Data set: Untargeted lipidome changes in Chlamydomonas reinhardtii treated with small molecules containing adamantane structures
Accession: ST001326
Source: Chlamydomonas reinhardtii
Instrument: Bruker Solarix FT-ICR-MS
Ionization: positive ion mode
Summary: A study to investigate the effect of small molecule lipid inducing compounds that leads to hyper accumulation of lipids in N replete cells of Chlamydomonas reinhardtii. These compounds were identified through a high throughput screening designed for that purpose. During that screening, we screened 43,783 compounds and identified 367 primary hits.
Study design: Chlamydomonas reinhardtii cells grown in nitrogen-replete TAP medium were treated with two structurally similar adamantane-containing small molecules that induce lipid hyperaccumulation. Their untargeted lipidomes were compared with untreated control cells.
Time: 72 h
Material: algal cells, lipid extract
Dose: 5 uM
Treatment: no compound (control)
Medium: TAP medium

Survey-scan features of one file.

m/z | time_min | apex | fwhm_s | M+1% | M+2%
312.211 | 24.31 | 7.3e6 | 16 | - | -
234.161 | 24.31 | 7.2e6 | 11 | - | -
189.138 | 24.31 | 7.1e6 | 8 | - | -
759.550 | 24.31 | 6.7e6 | 15 | 24 | -
312.229 | 24.31 | 6.3e6 | 5 | - | -
378.807 | 24.31 | 4.9e6 | 9 | - | -
936.898 | 24.31 | 3.3e6 | 6 | - | -
378.231 | 24.31 | 2.7e6 | 3 | - | -
1758.149 | 24.31 | 2.5e6 | 9 | - | -
2217.352 | 24.31 | 1.8e6 | 7 | - | -
312.216 | 24.32 | 5.8e6 | 10 | 52 | -
312.223 | 24.32 | 5.6e6 | 9 | 54 | -
407.279 | 24.32 | 3.9e6 | 21 | 52 | -
234.406 | 24.32 | 3.9e6 | 11 | - | -
936.987 | 24.32 | 1.9e6 | 6 | - | -
941.580 | 24.33 | 6.0e6 | 9 | - | -
252.186 | 24.33 | 6.0e6 | 8 | - | -
312.249 | 24.33 | 5.8e6 | 3 | - | -
936.831 | 24.33 | 4.8e6 | 9 | 49 | 19
814.481 | 24.33 | 4.6e6 | 21 | 56 | -
1658.873 | 24.33 | 3.7e6 | 3 | 99 | -
756.272 | 24.33 | 3.6e6 | 7 | - | -
187.327 | 24.33 | 3.2e6 | 9 | - | -
234.169 | 24.33 | 3.0e6 | 11 | - | -
234.411 | 24.33 | 2.7e6 | 11 | - | -
936.123 | 24.33 | 2.0e6 | 7 | - | -
189.146 | 24.35 | 6.0e6 | 11 | - | -
1854.510 | 24.35 | 5.4e6 | 11 | 142 | -
950.560 | 24.35 | 4.7e6 | 3 | - | -
1757.644 | 24.35 | 2.0e6 | 11 | 87 | -
252.545 | 24.35 | 1.9e6 | 19 | - | -
815.547 | 24.36 | 7.9e6 | 19 | - | -
1419.970 | 24.36 | 7.9e6 | 20 | - | -
378.252 | 24.36 | 5.8e6 | 10 | - | -
1944.795 | 24.36 | 2.9e6 | 7 | - | -
1923.927 | 24.36 | 2.9e6 | 7 | - | -
435.822 | 24.36 | 2.9e6 | 8 | - | -
2315.949 | 24.36 | 2.2e6 | 5 | - | -
151.314 | 24.36 | 1.9e6 | 17 | - | -
937.266 | 24.37 | 2.8e6 | 8 | 148 | -
942.594 | 24.37 | 2.6e6 | 17 | 41 | -
252.219 | 24.37 | 2.1e6 | 4 | - | -
312.567 | 24.37 | 2.1e6 | 11 | - | -
312.193 | 24.38 | 8.4e6 | 13 | 45 | -
379.261 | 24.38 | 8.2e6 | 22 | - | -
312.233 | 24.38 | 7.5e6 | 7 | - | -
252.514 | 24.38 | 5.4e6 | 21 | - | -
312.544 | 24.38 | 4.9e6 | 13 | - | -
312.251 | 24.38 | 4.6e6 | 6 | - | -
951.490 | 24.38 | 2.1e6 | 22 | - | -
1632.967 | 24.38 | 1.7e6 | 5 | - | -
1928.064 | 24.39 | 4.4e6 | 7 | - | -
290.523 | 24.39 | 3.4e6 | 7 | - | -
151.316 | 24.39 | 2.6e6 | 15 | - | -
187.324 | 24.39 | 2.4e6 | 13 | - | -
436.314 | 24.39 | 2.2e6 | 8 | - | -
234.151 | 24.39 | 1.7e6 | 11 | - | -
1418.967 | 24.40 | 8.0e6 | 20 | - | -
940.641 | 24.40 | 2.5e6 | 7 | - | -
962.646 | 24.40 | 1.9e6 | 9 | - | -
1940.611 | 24.41 | 4.5e6 | 5 | - | -
1420.973 | 24.41 | 4.1e6 | 17 | 35 | -
871.141 | 24.41 | 2.6e6 | 3 | - | -
435.711 | 24.41 | 2.0e6 | 9 | - | -
189.149 | 24.42 | 7.4e6 | 11 | - | -
759.576 | 24.42 | 5.7e6 | 25 | 23 | -
814.417 | 24.42 | 4.3e6 | 17 | - | -
936.948 | 24.42 | 3.2e6 | 7 | - | -
937.239 | 24.42 | 2.9e6 | 4 | - | -
1600.023 | 24.42 | 2.8e6 | 13 | - | -
151.316 | 24.42 | 2.8e6 | 9 | - | -
937.037 | 24.42 | 2.2e6 | 5 | - | -
189.397 | 24.42 | 2.2e6 | 9 | - | -
312.183 | 24.42 | 2.0e6 | 5 | - | -
759.457 | 24.42 | 2.0e6 | 27 | - | -
646.810 | 24.42 | 2.0e6 | 5 | - | -
757.665 | 24.43 | 7.0e6 | 5 | 29 | -
936.323 | 24.43 | 6.0e6 | 3 | - | -
950.566 | 24.43 | 5.9e6 | 14 | 62 | 20
1675.134 | 24.43 | 4.5e6 | 13 | 100 | 66
290.552 | 24.43 | 2.4e6 | 11 | - | -
816.549 | 24.43 | 2.4e6 | 21 | - | -
759.401 | 24.43 | 2.4e6 | 14 | - | -
937.130 | 24.43 | 2.2e6 | 6 | - | -
757.197 | 24.43 | 1.8e6 | 9 | - | -
189.388 | 24.45 | 5.9e6 | 16 | - | -
290.526 | 24.45 | 5.2e6 | 3 | - | -
189.392 | 24.45 | 3.8e6 | 15 | - | -
189.155 | 24.45 | 3.5e6 | 15 | - | -
1511.629 | 24.45 | 2.4e6 | 17 | 103 | -
468.242 | 24.45 | 2.4e6 | 5 | - | -
766.501 | 24.45 | 1.9e6 | 7 | - | -
1623.117 | 24.45 | 1.8e6 | 9 | - | -
1791.109 | 24.46 | 8.3e6 | 5 | 63 | 26
756.166 | 24.46 | 3.3e6 | 7 | - | -
756.880 | 24.46 | 2.6e6 | 5 | - | -
151.317 | 24.46 | 2.6e6 | 8 | - | -
815.419 | 24.46 | 2.5e6 | 15 | - | -
1199.943 | 24.46 | 2.4e6 | 13 | 71 | -
762.558 | 24.46 | 1.9e6 | 7 | - | -
